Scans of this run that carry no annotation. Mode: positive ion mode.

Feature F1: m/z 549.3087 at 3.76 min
146.085 100
259.169 73
263.142 48
287.163 38
116.075 31
239.179 28
120.085 25
100.080 13
267.173 11
260.171 8
147.089 8
264.145 8
288.165 6
86.101 6
434.230 5
241.158 5
144.106 5
240.181 5

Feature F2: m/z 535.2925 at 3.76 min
245.153 100
263.142 81
116.075 52
132.070 50
120.085 49
225.163 45
273.148 39
253.158 28
86.101 16
130.091 14
243.174 14
246.156 13
264.146 11
112.079 9
533.260 8
271.169 8
274.151 6
226.166 6

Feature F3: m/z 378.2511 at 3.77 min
120.085 100
86.101 41
229.159 30
185.169 24
263.143 18
70.070 12
166.090 12
72.085 10
217.140 9
279.173 9
172.120 9
219.154 7
121.086 7
233.168 7
110.075 5
180.105 5
230.160 4
105.075 4

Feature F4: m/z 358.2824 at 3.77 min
86.101 100
199.184 43
245.190 16
132.106 9
120.084 8
227.179 7
87.105 6
110.075 5
130.090 5
109.104 4
200.190 4
147.123 4
96.050 4
130.068 3
103.059 3
105.073 3
151.118 3
70.072 3

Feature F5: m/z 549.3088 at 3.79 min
146.085 100
259.169 75
263.143 45
287.163 33
116.075 31
120.085 23
239.179 22
100.080 14
260.172 12
267.174 9
264.145 8
147.088 8
86.101 6
288.167 5
434.231 5
241.157 5
144.106 4
240.183 4

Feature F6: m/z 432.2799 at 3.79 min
136.080 100
279.100 46
187.112 41
86.102 39
120.085 28
147.117 26
378.169 25
215.107 24
159.096 24
260.201 21
110.075 16
129.106 16
251.107 14
249.164 13
130.090 13
228.066 13
137.083 13
328.191 12

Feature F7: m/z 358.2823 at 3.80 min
86.101 100
199.183 36
120.086 13
245.189 11
109.104 6
110.075 6
227.179 6
107.090 5
84.087 5
200.187 5
103.057 5
147.120 5
70.072 4
146.066 4
91.058 4
151.117 4
156.085 4
130.090 4

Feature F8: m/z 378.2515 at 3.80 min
120.086 100
229.158 70
180.106 21
86.100 19
70.070 17
185.168 13
217.135 13
123.120 10
147.121 10
93.076 10
170.065 9
263.142 9
171.068 9
174.060 8
121.103 8
132.086 7
230.160 7
119.089 7

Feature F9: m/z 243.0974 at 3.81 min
172.091 100
198.070 81
216.080 67
170.075 27
145.080 19
200.085 12
130.069 12
173.094 10
217.084 6
199.073 6
118.069 6
103.059 5
157.071 4
190.101 3
225.080 3
197.085 2
146.083 2
171.077 2

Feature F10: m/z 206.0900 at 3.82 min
146.064 100
128.053 31
132.048 11
147.067 7
118.069 4
129.056 2
133.054 1
104.054 1

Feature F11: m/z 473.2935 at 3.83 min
229.158 100
187.148 37
217.140 30
120.085 24
172.119 20
263.142 16
215.142 14
230.161 14
70.071 13
116.076 12
86.101 11
159.095 7
183.151 5
104.057 4
132.106 4
218.142 3
360.193 3
173.121 3

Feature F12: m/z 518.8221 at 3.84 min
120.085 100
86.101 55
147.117 47
140.075 47
233.169 37
260.201 30
130.090 26
185.095 25
211.148 25
270.148 23
212.106 22
284.164 20
184.110 19
129.108 19
116.075 17
221.132 16
239.143 15
189.091 15

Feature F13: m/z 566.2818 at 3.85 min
130.069 100
159.096 90
235.122 35
233.153 35
331.152 30
110.075 20
234.139 20
212.107 19
160.099 18
132.106 15
136.079 11
86.101 11
187.148 10
236.125 9
131.073 9
132.084 9
375.168 9
215.143 9

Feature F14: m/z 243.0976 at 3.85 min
172.091 100
216.080 73
198.069 67
145.082 23
170.074 23
130.068 21
200.085 15
199.069 10
173.094 9
110.077 9
118.070 8
217.082 6
103.058 6
171.079 6
105.076 6
190.102 5
197.084 5
105.047 4

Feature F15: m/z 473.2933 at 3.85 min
229.157 100
187.148 56
120.085 47
263.142 32
116.075 31
86.101 30
217.141 30
215.142 20
70.070 18
172.119 16
200.142 16
230.161 15
206.123 12
137.064 11
228.138 11
177.106 10
159.096 10
130.054 10

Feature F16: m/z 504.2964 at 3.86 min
238.078 100
148.008 78
416.267 44
444.168 30
319.155 25
180.036 25
246.128 21
462.272 20
263.142 20
108.015 19
342.136 13
214.157 13
234.150 13
458.276 12
120.085 12
417.270 11
229.158 11
152.042 10

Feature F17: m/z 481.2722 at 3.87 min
356.246 100
126.026 53
85.033 38
231.162 34
357.250 23
269.178 21
149.137 20
167.148 19
302.144 16
355.263 15
144.106 14
320.156 11
225.164 9
120.084 9
315.182 9
213.152 8
156.082 8
297.174 7

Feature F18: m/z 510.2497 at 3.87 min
357.228 100
273.170 45
215.130 38
331.213 37
260.060 30
188.039 29
434.185 25
376.142 25
358.230 18
120.085 17
318.101 16
157.993 14
229.158 12
328.122 11
286.072 11
148.008 10
184.077 10
394.155 8

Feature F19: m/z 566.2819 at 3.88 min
130.070 100
159.095 75
160.101 61
120.085 45
235.123 33
116.075 31
110.076 27
132.106 27
233.154 26
273.185 21
234.140 20
187.150 19
331.151 18
263.142 18
136.081 18
86.101 16
484.302 14
375.170 14

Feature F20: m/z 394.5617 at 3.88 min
86.101 100
199.184 51
159.096 51
110.075 42
201.125 29
234.154 28
120.085 22
130.069 21
144.086 17
175.078 17
170.066 16
147.120 16
121.106 14
146.062 14
107.091 13
267.114 13
249.104 13
109.068 12

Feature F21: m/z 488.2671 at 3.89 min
238.076 100
152.041 36
180.037 30
166.056 24
108.016 18
206.121 17
251.140 13
110.076 11
120.085 11
86.101 10
145.064 9
215.141 9
136.080 9
239.081 8
263.139 8
159.097 8
126.026 7
243.138 7

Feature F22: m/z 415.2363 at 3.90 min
220.137 100
250.147 72
137.064 69
237.164 54
267.174 54
107.053 28
221.140 14
179.074 12
72.087 12
149.064 11
251.151 10
268.177 10
238.167 8
86.101 7
138.067 7
120.084 4
159.096 4
249.164 3

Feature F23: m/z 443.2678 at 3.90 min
206.121 100
295.205 42
278.179 24
130.127 23
207.124 15
107.054 15
296.210 8
277.194 8
279.181 4
149.064 4
120.085 4
86.101 3
173.133 3
136.079 3
131.130 2
116.111 2
185.169 2
121.070 1

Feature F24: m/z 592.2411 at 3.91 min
209.136 100
333.225 69
476.251 65
351.235 52
458.237 25
210.140 20
334.230 20
227.147 19
477.252 16
126.026 16
352.237 14
263.142 14
315.214 11
343.169 9
159.095 9
301.112 9
86.101 8
116.075 8

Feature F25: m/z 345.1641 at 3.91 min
273.134 100
309.089 30
327.100 24
299.107 21
133.106 21
107.054 20
105.073 17
240.105 15
149.095 13
287.147 12
120.088 12
147.121 12
151.081 11
263.086 11
343.177 11
86.101 11
137.063 10
235.094 10

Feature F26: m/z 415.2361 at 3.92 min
220.137 100
137.064 82
250.147 80
237.163 48
267.174 45
107.054 30
72.086 15
221.140 15
179.074 14
149.064 13
251.151 11
138.067 8
238.165 8
268.177 7
159.095 5
120.085 4
86.101 4
108.057 3

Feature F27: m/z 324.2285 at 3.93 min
133.105 100
105.075 42
147.121 41
131.090 39
149.101 33
175.115 30
86.101 28
91.058 27
130.054 25
132.106 24
119.089 23
151.079 20
109.069 19
151.116 19
193.125 17
157.104 12
147.084 12
107.090 11

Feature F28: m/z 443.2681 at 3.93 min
206.121 100
295.205 37
130.127 25
278.178 18
107.054 15
207.124 15
277.194 9
296.207 7
136.080 7
86.101 4
279.180 4
120.085 4
149.065 4
173.131 3
177.059 2
180.107 2
180.051 2
198.063 2

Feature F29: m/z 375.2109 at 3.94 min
303.181 100
304.184 14
135.122 6
125.062 2
245.140 2
317.199 2
86.102 2
145.107 2
195.140 2
109.071 2
149.136 2
273.171 2
170.066 1
322.276 1
133.106 1
159.095 1
305.188 1
120.085 1

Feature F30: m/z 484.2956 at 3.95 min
206.121 100
318.221 44
336.231 39
277.194 18
207.124 14
319.214 12
337.234 10
107.053 9
171.153 7
484.297 6
114.096 5
205.137 4
278.198 3
149.064 3
110.075 3
156.081 3
482.287 3
320.210 3

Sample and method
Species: Mus musculus
MS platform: impact
Run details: treatment: uninfected control; extract: 50% methanol; material: feces; latitude and longitude as deposited: 32.84 N, 117.26 W; health: healthy; method: LC-MS C18 positive ESI, maXis Impact; infection phase: post; time: day 17 post-infection
Accession: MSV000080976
